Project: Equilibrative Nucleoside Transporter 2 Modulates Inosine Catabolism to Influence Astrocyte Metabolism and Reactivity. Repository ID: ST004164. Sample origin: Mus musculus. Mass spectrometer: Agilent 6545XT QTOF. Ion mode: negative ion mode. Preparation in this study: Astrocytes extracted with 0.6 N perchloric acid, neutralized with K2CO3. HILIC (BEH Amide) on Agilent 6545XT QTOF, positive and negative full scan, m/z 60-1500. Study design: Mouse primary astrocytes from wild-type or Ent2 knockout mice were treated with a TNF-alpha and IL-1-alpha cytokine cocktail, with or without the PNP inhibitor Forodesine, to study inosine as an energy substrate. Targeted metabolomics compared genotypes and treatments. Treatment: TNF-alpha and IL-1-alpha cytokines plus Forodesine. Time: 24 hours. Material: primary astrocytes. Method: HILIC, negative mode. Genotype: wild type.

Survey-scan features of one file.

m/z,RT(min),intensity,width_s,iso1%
316.1,4.14,4.4e3,6,11
85.0,4.15,8.2e3,2,-
85.0,4.18,1.2e4,2,-
85.0,4.20,1.5e4,2,5
167.0,4.20,3.9e2,3,-
129.0,4.21,1.1e3,5,-
131.0,4.23,4.7e2,3,-
536.1,4.25,5.0e2,4,-
140.0,4.26,7.8e2,7,-
154.9,4.26,3.9e2,6,-
214.0,4.27,5.7e3,6,-
79.0,4.27,1.2e3,13,-
100.9,4.28,4.9e3,72,-
98.9,4.29,2.0e4,72,-
83.0,4.30,1.6e3,52,-
320.1,4.30,4.2e2,3,-
101.0,4.35,4.3e2,10,-
239.1,4.35,4.2e2,6,-
359.1,4.35,9.3e2,6,-
161.0,4.36,3.5e3,5,-
71.0,4.36,5.5e2,6,-
179.1,4.37,5.4e4,5,4
87.0,4.37,3.5e3,6,-
99.0,4.37,1.0e3,9,-
125.0,4.38,9.1e2,6,-
117.0,4.40,1.0e3,7,-
154.9,4.44,4.3e2,8,-
73.0,4.45,4.1e3,5,-
146.0,4.46,1.5e3,1,-
459.0,4.46,8.4e2,3,-
147.0,4.46,6.0e2,3,-
288.1,4.46,4.4e2,4,-
129.0,4.46,3.9e2,5,-
421.1,4.47,1.3e4,3,11
306.1,4.47,3.4e3,3,-
88.0,4.47,2.2e3,4,-
174.0,4.47,1.8e3,3,-
130.1,4.47,1.4e3,3,-
115.0,4.47,4.2e2,2,-
103.0,4.47,3.6e2,3,-
419.1,4.50,1.6e3,4,-
74.0,4.50,4.2e2,4,-
168.0,4.51,1.3e3,5,-
102.1,4.52,2.8e4,4,3
146.0,4.52,2.2e4,4,4
128.0,4.52,4.3e3,4,-
184.0,4.53,2.1e3,5,-
61.0,4.58,3.7e2,3,-
307.1,4.60,7.0e2,5,-
170.0,4.62,6.7e2,4,-
88.0,4.63,7.3e3,5,-
132.0,4.63,6.8e3,4,6
154.0,4.64,4.1e2,6,-
115.0,4.65,3.4e3,4,-
71.0,4.65,3.0e3,5,-
73.0,4.65,1.9e3,5,-
133.0,4.66,3.4e3,5,-
89.0,4.66,1.1e3,4,-
225.1,4.68,2.6e3,5,-
160.1,4.70,5.8e2,3,-
386.0,4.83,9.4e2,3,-
79.0,4.85,2.8e3,4,-
81.0,4.85,1.7e3,4,-
141.0,4.96,6.9e2,26,-
157.0,4.98,7.3e2,26,-
61.0,4.98,4.7e2,24,-
346.1,5.00,1.6e3,3,-
136.9,5.08,4.4e2,15,-
644.0,5.09,8.7e2,3,-
606.1,5.09,1.0e4,3,11
121.0,5.10,2.0e3,8,-
80.0,5.10,8.8e2,3,-
540.1,5.10,6.8e2,4,-
165.0,5.10,5.4e2,4,-
97.0,5.11,6.7e3,3,-
662.1,5.11,1.0e3,4,-
333.1,5.14,1.5e3,4,-
157.0,5.19,4.8e2,5,-
154.9,5.19,1.3e3,14,-
61.0,5.19,4.4e2,2,-
77.0,5.20,4.4e3,58,6
173.0,5.20,1.3e3,19,-
95.0,5.20,1.0e3,46,-
487.1,5.22,5.8e2,3,-
323.0,5.24,4.6e3,3,11
121.0,5.24,2.6e3,11,-
79.0,5.24,4.9e4,3,-
146.0,5.24,3.1e3,4,-
210.0,5.24,1.9e3,2,-
77.0,5.24,1.3e3,13,-
97.0,5.24,9.5e2,3,-
248.0,5.24,8.9e2,4,-
232.0,5.24,6.6e2,4,-
524.1,5.25,1.5e3,2,-
190.0,5.25,9.4e2,4,-
63.0,5.25,4.7e2,3,-
85.0,5.28,3.4e3,4,-
119.0,5.29,2.0e3,45,-
173.0,5.30,1.4e3,7,-
157.0,5.30,4.1e2,2,-
